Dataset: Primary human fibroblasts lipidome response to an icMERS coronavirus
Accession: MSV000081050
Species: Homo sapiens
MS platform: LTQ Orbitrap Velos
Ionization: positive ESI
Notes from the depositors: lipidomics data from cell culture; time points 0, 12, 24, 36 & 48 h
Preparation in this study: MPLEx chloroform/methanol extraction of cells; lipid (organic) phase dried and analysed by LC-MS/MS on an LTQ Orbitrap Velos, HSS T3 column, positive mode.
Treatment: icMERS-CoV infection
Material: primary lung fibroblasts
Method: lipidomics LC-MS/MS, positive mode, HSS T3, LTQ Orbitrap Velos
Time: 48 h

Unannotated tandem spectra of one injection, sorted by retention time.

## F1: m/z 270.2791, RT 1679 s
97.110 119, 100.041 59, 123.101 51, 124.057 21, 126.124 32
127.108 44, 137.088 63, 138.020 68, 145.017 145, 150.068 70
156.110 60, 158.112 36, 168.069 128, 171.120 49, 177.187 91
185.037 101, 196.152 40, 199.097 93, 206.976 18, 210.072 70
215.119 180, 224.961 31, 227.112 116, 235.159 216, 242.159 89
250.832 26, 252.158 583, 253.207 999

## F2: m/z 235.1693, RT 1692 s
85.030 11, 101.016 11, 105.068 23, 109.037 101, 111.105 23
118.095 999, 123.136 20, 127.172 47, 128.967 38, 129.880 14
135.149 30, 137.128 79, 147.078 20, 151.109 103, 157.000 93
165.198 34, 173.165 49, 175.181 151, 179.170 235, 189.133 107
192.217 12, 193.099 90, 194.138 18, 203.079 15, 208.242 17
217.144 407, 217.995 94, 219.103 12

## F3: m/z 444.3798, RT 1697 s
125.067 72, 177.190 90, 194.996 74, 206.141 83, 223.232 231
224.223 181, 227.184 76, 229.204 128, 263.284 75, 267.073 78
305.050 85, 313.189 107, 318.297 147, 321.212 113, 328.695 117
346.285 83, 357.116 80, 359.223 336, 360.095 168, 362.691 103
363.317 92, 381.354 297, 384.731 213, 386.156 297, 387.351 301
388.342 368, 397.264 83, 399.366 156, 402.270 87, 410.672 77
412.464 87, 414.965 121, 426.401 588, 427.334 999, 429.034 703
436.058 127

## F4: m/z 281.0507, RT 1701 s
69.070 33, 70.994 42, 83.056 35, 95.073 113, 97.119 127
99.021 34, 108.992 108, 111.135 54, 123.091 79, 125.128 49
126.992 38, 135.058 33, 137.119 47, 141.058 31, 150.933 39
153.097 35, 155.110 48, 157.065 34, 165.069 73, 169.199 50
171.108 47, 179.140 66, 193.141 36, 195.195 50, 197.221 59
203.210 60, 206.149 126, 207.109 137, 221.141 153, 223.223 87
235.197 90, 239.210 58, 245.251 182, 253.280 36, 263.204 999
264.120 70

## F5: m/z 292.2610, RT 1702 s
100.107 16, 100.962 15, 128.953 134, 157.083 17, 206.976 20
215.931 18, 235.734 16, 247.138 16, 247.866 15, 264.252 20
292.261 999

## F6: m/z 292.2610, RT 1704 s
71.031 107, 109.088 370, 111.046 49, 123.138 131, 124.061 87
128.922 180, 131.067 147, 139.007 75, 152.998 84, 163.047 145
171.185 94, 179.202 146, 182.172 148, 188.862 121, 191.224 186
192.145 79, 193.119 43, 203.169 52, 205.256 153, 207.005 273
208.139 84, 218.039 130, 223.183 93, 229.225 60, 232.166 552
233.113 153, 234.217 266, 236.261 224, 237.015 40, 248.191 211
250.073 106, 251.091 152, 256.224 197, 265.270 100, 274.322 931
275.135 999

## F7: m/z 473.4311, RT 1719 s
121.149 79, 191.142 58, 198.014 77, 225.143 68, 231.122 169
244.198 175, 249.277 59, 261.154 66, 286.259 66, 289.159 101
305.330 59, 311.260 94, 315.256 76, 325.369 86, 329.286 72
347.272 145, 348.329 230, 350.389 108, 373.275 59, 385.027 63
388.211 249, 389.209 70, 409.852 94, 413.304 147, 414.324 187
417.413 711, 418.490 123, 427.434 219, 428.356 391, 431.321 328
440.439 66, 443.308 230, 455.501 820, 456.390 999, 457.262 192
464.345 73

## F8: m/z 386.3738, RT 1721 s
95.051 60, 142.953 47, 161.051 38, 170.151 41, 201.223 48
205.139 43, 217.267 61, 218.860 79, 228.201 38, 235.173 48
247.068 50, 256.119 165, 257.871 66, 263.986 45, 272.278 41
281.212 56, 293.322 35, 300.992 131, 307.279 38, 312.134 49
326.223 615, 327.214 82, 328.712 145, 331.246 65, 340.396 59
341.301 406, 342.264 106, 343.420 120, 344.379 123, 345.256 75
348.285 42, 349.115 35, 355.362 53, 368.421 999, 369.366 644
370.184 61

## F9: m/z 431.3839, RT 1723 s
95.046 35, 149.133 47, 150.191 34, 163.078 129, 173.085 198
174.133 134, 176.161 60, 181.130 120, 182.158 91, 191.110 31
192.210 48, 193.148 79, 194.241 80, 198.192 111, 199.177 128
209.235 135, 210.165 81, 211.230 80, 212.210 61, 227.206 208
228.192 555, 229.213 574, 230.228 55, 243.073 52, 244.188 755
245.209 999, 246.210 36, 273.277 46, 311.314 31, 313.301 37
321.088 76, 323.090 54, 386.263 31, 387.294 75, 414.475 41
415.354 152

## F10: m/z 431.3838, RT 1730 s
95.024 29, 106.986 30, 109.105 17, 121.132 15, 131.021 29
133.041 16, 147.085 24, 149.058 28, 163.069 111, 173.093 231
175.083 56, 181.107 92, 191.078 57, 193.118 72, 198.125 110
208.112 30, 209.115 126, 211.127 62, 226.133 86, 227.125 125
228.149 536, 229.163 37, 244.101 999, 245.096 41, 272.152 54
273.249 28, 311.316 147, 312.286 62, 318.895 15, 320.951 24
340.304 29, 386.115 60, 413.440 17

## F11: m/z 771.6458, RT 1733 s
173.223 102, 184.013 606, 225.178 175, 237.286 202, 312.251 217
341.181 124, 369.125 99, 396.330 100, 400.322 139, 485.312 112
499.964 142, 519.425 106, 563.686 218, 566.245 194, 584.313 154
628.656 101, 631.641 111, 641.662 108, 647.583 155, 648.344 204
655.171 134, 686.260 271, 687.266 193, 691.982 98, 709.049 137
710.343 100, 711.460 411, 712.791 999, 713.536 582, 727.578 245
730.311 153, 735.919 243, 740.733 374, 742.578 104, 753.511 340
754.786 101

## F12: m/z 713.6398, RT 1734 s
177.128 375, 184.020 406, 235.186 208, 353.258 291, 401.136 154
403.311 227, 406.288 287, 410.185 306, 429.781 161, 491.337 391
494.783 199, 496.435 266, 508.494 598, 548.482 393, 555.597 248
568.356 186, 602.440 312, 618.218 507, 627.952 999, 628.694 664
629.581 379, 631.459 370, 651.399 433, 653.584 769, 655.625 692
657.468 498, 661.531 316, 666.634 415, 667.523 507, 669.126 688
670.377 590, 679.633 948, 695.538 539, 696.461 392, 698.365 251
713.646 848

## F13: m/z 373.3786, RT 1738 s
117.069 268, 128.954 886, 198.011 304, 204.013 302, 216.020 282
246.961 486, 284.264 418, 373.380 999

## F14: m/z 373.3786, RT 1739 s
141.087 89, 149.022 113, 151.053 85, 168.091 134, 187.113 109
201.155 156, 231.115 67, 239.087 77, 243.294 150, 247.034 161
251.171 113, 259.179 189, 261.323 85, 283.135 271, 285.189 258
286.968 89, 288.037 106, 289.132 212, 291.067 129, 292.345 97
300.276 79, 300.934 107, 302.063 99, 303.151 146, 310.760 305
313.294 338, 316.171 227, 328.288 414, 329.205 144, 330.326 117
339.346 161, 341.296 196, 355.301 999, 356.419 555, 357.257 630
358.423 112

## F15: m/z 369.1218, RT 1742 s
95.085 25, 106.086 11, 109.101 26, 111.117 13, 123.117 18
128.954 11, 147.066 172, 149.045 999, 167.055 165, 225.043 42
265.019 13, 281.051 455, 283.030 18, 299.061 362, 313.181 13
326.341 11, 327.079 23, 340.357 173, 341.360 59

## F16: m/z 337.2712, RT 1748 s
95.062 96, 97.090 45, 101.074 22, 121.088 26, 123.115 85
125.079 33, 137.139 54, 139.028 64, 153.138 35, 165.209 66
166.197 18, 183.057 66, 193.242 73, 195.162 23, 197.198 46
203.236 21, 219.240 30, 247.132 17, 249.217 55, 259.320 66
265.259 21, 267.313 74, 277.298 169, 279.201 64, 281.314 101
296.057 63, 301.369 340, 308.324 33, 315.755 67, 319.370 999

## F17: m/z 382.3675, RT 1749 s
80.996 28, 111.073 48, 123.032 41, 127.072 30, 135.121 41
154.047 33, 165.122 26, 178.199 45, 179.209 63, 184.790 23
194.229 40, 209.030 23, 229.051 39, 248.278 22, 253.258 28
270.286 27, 287.237 56, 294.311 30, 297.004 56, 303.315 23
307.058 60, 312.333 48, 320.291 35, 321.365 38, 322.400 42
323.290 82, 325.335 70, 326.403 82, 327.174 37, 331.267 23
338.854 82, 340.281 174, 346.336 116, 347.225 63, 364.321 999
365.305 529

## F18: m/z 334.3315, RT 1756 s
95.093 36, 119.006 20, 123.118 25, 135.038 30, 137.111 29
140.163 31, 147.161 21, 167.092 19, 168.218 18, 175.069 23
179.178 35, 184.194 45, 187.113 69, 189.219 27, 196.170 16
198.186 53, 203.194 19, 205.037 31, 207.048 25, 212.243 20
215.101 17, 219.129 31, 224.207 75, 235.173 16, 236.246 56
238.110 44, 249.197 15, 250.130 23, 252.270 16, 264.258 119
273.279 26, 275.188 31, 278.266 65, 299.284 218, 316.315 123
317.371 999

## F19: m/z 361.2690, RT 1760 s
97.088 61, 103.121 55, 116.053 53, 117.000 73, 119.119 53
123.165 96, 128.985 52, 137.150 107, 149.049 67, 153.133 116
161.144 41, 166.990 51, 191.154 158, 193.177 83, 217.238 63
239.223 100, 241.751 74, 246.277 64, 259.227 174, 277.295 38
301.227 164, 303.246 101, 304.267 72, 305.251 999, 306.193 62
307.205 179, 308.190 43, 313.351 163, 319.163 299, 325.370 61
333.068 56, 334.160 46, 343.328 926, 344.127 118, 358.358 66
359.368 277

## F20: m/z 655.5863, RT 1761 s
207.214 71, 221.127 75, 299.159 64, 311.278 66, 312.365 407
339.380 52, 341.234 82, 354.968 77, 362.388 92, 382.428 97
383.206 65, 502.061 60, 519.676 72, 525.050 152, 532.093 54
535.587 195, 536.671 107, 544.805 66, 548.507 52, 551.775 81
553.506 62, 570.464 110, 581.141 59, 594.773 67, 597.429 245
598.191 97, 599.389 234, 600.485 110, 610.543 189, 613.236 63
619.428 82, 627.851 61, 637.433 227, 638.708 999, 639.455 66
655.592 634

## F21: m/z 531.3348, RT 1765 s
148.955 24, 211.109 24, 217.019 21, 253.022 40, 265.290 34
271.280 33, 279.175 33, 331.412 28, 361.264 159, 379.394 34
401.309 70, 403.408 30, 405.494 35, 409.396 20, 441.375 45
443.413 31, 445.410 45, 446.438 121, 455.798 23, 457.399 165
468.102 26, 468.721 43, 471.381 123, 472.504 99, 473.674 49
475.384 999, 486.702 46, 487.808 21, 488.443 21, 489.273 24
495.474 79, 496.371 60, 497.375 21, 499.361 34, 513.800 235
522.416 63

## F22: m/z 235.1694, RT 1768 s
83.056 52, 95.130 17, 109.035 13, 113.076 21, 118.068 999
119.016 22, 123.140 42, 129.012 26, 133.169 59, 137.010 68
147.110 15, 149.111 33, 153.114 33, 163.142 50, 165.137 116
167.037 56, 171.201 41, 175.179 77, 176.932 16, 179.150 314
189.154 70, 190.077 13, 192.214 20, 193.106 129, 193.877 31
207.077 65, 208.944 24, 217.162 485, 218.848 64

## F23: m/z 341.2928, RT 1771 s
83.056 15, 99.094 10, 100.093 20, 115.037 38, 123.063 22
127.085 23, 151.043 16, 153.135 14, 155.137 13, 165.183 10
165.960 30, 172.020 20, 187.112 18, 193.171 60, 209.173 85
211.221 99, 211.873 15, 227.997 58, 243.157 14, 245.769 11
249.269 47, 254.259 58, 255.109 53, 267.285 308, 268.187 34
268.814 32, 280.113 17, 282.302 11, 285.261 133, 295.200 31
297.282 37, 298.222 49, 323.403 999, 324.363 67, 325.153 81
327.213 96

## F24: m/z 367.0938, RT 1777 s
95.021 37, 109.110 71, 111.050 32, 123.027 80, 125.051 43
137.054 58, 151.197 42, 163.143 30, 187.068 32, 191.200 32
193.043 40, 195.211 27, 219.242 22, 233.255 45, 235.238 47
240.166 22, 241.160 28, 265.233 47, 267.108 32, 268.297 54
282.320 62, 283.286 34, 293.268 59, 294.285 31, 301.318 22
306.219 23, 307.217 147, 308.982 999, 311.312 41, 321.329 60
331.292 73, 339.365 60, 340.072 251, 348.340 46, 349.413 657
350.276 20

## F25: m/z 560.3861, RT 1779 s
211.197 70, 224.158 53, 248.230 59, 271.280 55, 302.319 68
383.440 84, 389.340 66, 399.402 87, 406.317 85, 409.329 108
425.167 233, 427.753 57, 430.256 134, 450.452 52, 453.121 74
472.541 62, 473.205 127, 475.220 479, 476.106 212, 480.997 57
486.530 58, 497.443 204, 500.106 171, 501.083 183, 502.364 393
503.521 240, 515.428 303, 516.402 73, 517.840 102, 519.266 58
528.851 110, 535.126 172, 541.911 104, 542.606 783, 543.574 999
544.495 149

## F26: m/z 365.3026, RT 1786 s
95.955 42, 97.059 127, 109.033 53, 111.026 135, 119.068 39
123.088 143, 124.062 30, 125.082 35, 127.127 39, 137.074 73
149.161 32, 151.068 42, 155.067 44, 165.129 67, 175.128 60
181.235 44, 185.100 33, 203.250 33, 221.220 62, 231.217 45
235.276 45, 245.310 105, 247.237 29, 253.259 57, 277.294 342
289.363 30, 297.193 30, 305.266 174, 307.182 273, 319.348 56
321.108 72, 323.334 129, 329.405 106, 334.343 39, 347.347 999
349.418 35

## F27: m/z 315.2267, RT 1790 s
81.108 40, 97.054 176, 117.088 594, 122.997 39, 128.848 91
129.974 50, 147.141 53, 161.123 100, 164.956 54, 167.092 58
170.947 142, 175.092 104, 179.077 57, 181.083 159, 185.179 50
190.194 102, 193.178 145, 211.145 223, 215.231 211, 223.012 124
229.026 160, 239.153 61, 245.146 44, 255.230 133, 256.191 166
257.896 85, 259.170 665, 265.187 38, 269.285 259, 273.195 64
274.198 83, 280.287 44, 297.264 999, 298.137 99, 298.965 59
306.251 176

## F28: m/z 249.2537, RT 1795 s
118.042 302, 123.135 21, 132.036 999, 149.071 14, 161.004 303
162.885 12, 167.177 11, 176.138 261, 179.176 11, 189.203 18
191.152 50, 193.204 21, 203.175 16, 205.038 25, 206.263 11
209.144 15, 231.138 42, 232.100 56

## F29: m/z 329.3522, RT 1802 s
93.035 69, 98.984 999, 128.954 101, 156.174 113, 174.991 111
175.075 148, 189.176 60, 194.062 68, 212.236 112, 212.989 67
213.243 126, 217.050 256, 226.887 168, 248.298 68, 256.007 68
268.266 88, 273.112 899, 290.941 67, 301.330 341, 307.175 67
311.165 200, 311.312 200

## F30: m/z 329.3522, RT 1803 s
99.051 29, 135.137 31, 137.163 39, 142.132 24, 149.159 67
156.078 25, 175.036 137, 176.940 114, 177.827 39, 185.060 42
187.124 24, 189.168 24, 198.098 34, 201.210 27, 203.184 67
209.121 83, 217.078 331, 219.219 35, 227.154 34, 243.074 21
243.994 43, 245.723 64, 250.996 647, 253.073 940, 254.080 96
255.136 174, 265.141 23, 270.276 55, 273.108 999, 274.163 101
284.255 60, 285.315 53, 286.016 27, 311.339 706, 312.310 126
320.670 41

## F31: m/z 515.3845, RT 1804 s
136.082 95, 164.930 192, 181.108 199, 189.207 164, 247.249 263
264.176 105, 287.089 98, 289.120 137, 292.273 102, 327.314 332
341.264 142, 353.375 144, 371.355 167, 377.065 195, 380.284 116
395.390 207, 398.416 129, 415.105 184, 417.269 150, 427.506 320
428.306 111, 433.186 125, 441.367 235, 452.317 193, 455.455 258
457.483 622, 458.281 136, 459.490 428, 469.971 299, 471.029 286
477.534 91, 479.472 233, 480.396 210, 489.705 110, 497.366 999
498.519 717

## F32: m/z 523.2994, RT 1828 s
115.018 22, 116.991 166, 167.057 14, 193.070 101, 207.123 21
221.155 103, 233.168 11, 247.202 14, 297.262 32, 309.241 74
311.295 37, 323.230 14, 325.177 478, 399.984 23, 401.257 999
445.413 18, 463.504 27, 479.285 10, 505.428 52

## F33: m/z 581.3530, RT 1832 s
145.119 134, 240.139 74, 257.232 96, 282.955 166, 317.353 78
325.351 185, 381.414 70, 407.466 75, 436.180 151, 437.071 76
457.328 68, 467.121 70, 479.985 72, 483.462 74, 496.246 219
496.989 223, 499.515 77, 500.139 92, 501.125 85, 505.514 106
521.263 270, 522.373 121, 523.497 430, 524.363 92, 525.254 933
526.296 308, 530.883 69, 535.771 393, 536.827 429, 538.383 93
545.021 77, 546.448 83, 563.433 999, 564.440 509, 565.206 165
573.798 184

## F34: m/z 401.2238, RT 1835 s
289.098 15, 311.294 197, 312.298 47, 345.161 248, 401.223 999

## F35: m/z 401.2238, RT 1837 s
117.041 13, 167.123 15, 193.056 41, 197.132 15, 247.173 16
283.185 15, 289.262 39, 311.284 664, 312.303 241, 312.935 13
317.360 13, 327.257 14, 341.201 15, 343.060 21, 345.190 999
346.158 127, 356.414 11, 359.202 13, 365.346 22, 383.338 188
384.427 38, 392.986 36

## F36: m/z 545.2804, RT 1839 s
142.939 57, 177.120 83, 182.171 58, 229.161 65, 345.138 69
381.299 105, 397.481 84, 401.419 121, 411.368 75, 414.857 112
425.372 148, 427.247 302, 437.529 72, 457.553 189, 458.383 70
460.100 177, 460.993 63, 464.442 103, 467.303 115, 471.226 174
478.301 85, 480.226 62, 485.322 223, 487.393 147, 498.335 57
500.095 251, 501.385 145, 509.135 64, 510.487 122, 516.242 68
517.554 96, 527.198 999, 527.870 322, 528.505 151, 535.807 248
537.178 68

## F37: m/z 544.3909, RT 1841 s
153.121 171, 163.006 57, 169.208 65, 227.094 66, 264.942 207
296.257 60, 311.318 92, 313.050 82, 324.203 56, 327.005 83
391.344 64, 396.441 64, 397.401 199, 406.392 90, 417.505 151
426.317 107, 434.707 88, 459.295 471, 460.138 146, 470.363 56
471.857 58, 481.568 341, 484.140 375, 485.324 714, 486.201 270
487.527 202, 497.432 116, 498.323 63, 499.152 221, 500.745 166
502.515 198, 509.572 382, 525.751 183, 526.530 999, 527.465 589
535.576 115

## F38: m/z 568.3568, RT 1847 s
209.086 14, 219.182 12, 269.248 27, 294.158 12, 312.221 12
317.359 17, 322.192 12, 354.423 26, 375.373 26, 401.286 24
431.489 12, 434.373 15, 436.364 26, 460.530 29, 476.473 12
483.311 60, 483.993 21, 489.547 18, 505.404 20, 506.252 40
507.601 34, 508.388 49, 509.320 44, 510.666 32, 523.404 999
524.514 17, 525.411 39, 532.375 13, 536.705 16, 548.278 12
549.329 23, 550.643 165, 551.500 442, 552.374 14, 559.127 13
560.291 33

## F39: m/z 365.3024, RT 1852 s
95.097 27, 111.084 49, 113.060 59, 121.070 39, 123.084 54
128.921 26, 137.148 62, 149.063 29, 151.059 83, 155.035 40
165.135 69, 169.120 23, 181.107 50, 193.083 60, 197.133 36
203.107 29, 235.255 43, 237.250 24, 249.220 24, 251.306 64
263.326 30, 267.264 30, 277.194 43, 279.348 25, 280.338 26
281.269 62, 289.300 54, 305.344 162, 311.368 52, 323.365 81
329.342 153, 335.383 36, 336.319 25, 337.317 45, 347.302 999
348.377 134

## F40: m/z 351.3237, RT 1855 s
80.027 23, 95.074 63, 109.048 75, 111.121 29, 137.130 27
139.154 24, 155.121 109, 161.170 71, 165.053 103, 177.139 22
179.213 68, 181.231 21, 187.950 34, 197.193 28, 221.209 51
223.160 43, 233.187 25, 235.250 76, 237.222 37, 239.223 54
245.282 22, 249.249 67, 267.235 96, 270.019 30, 275.339 132
282.274 31, 290.144 23, 291.159 54, 293.315 154, 295.171 30
305.324 41, 309.287 53, 315.389 96, 317.657 41, 333.396 999
334.354 54
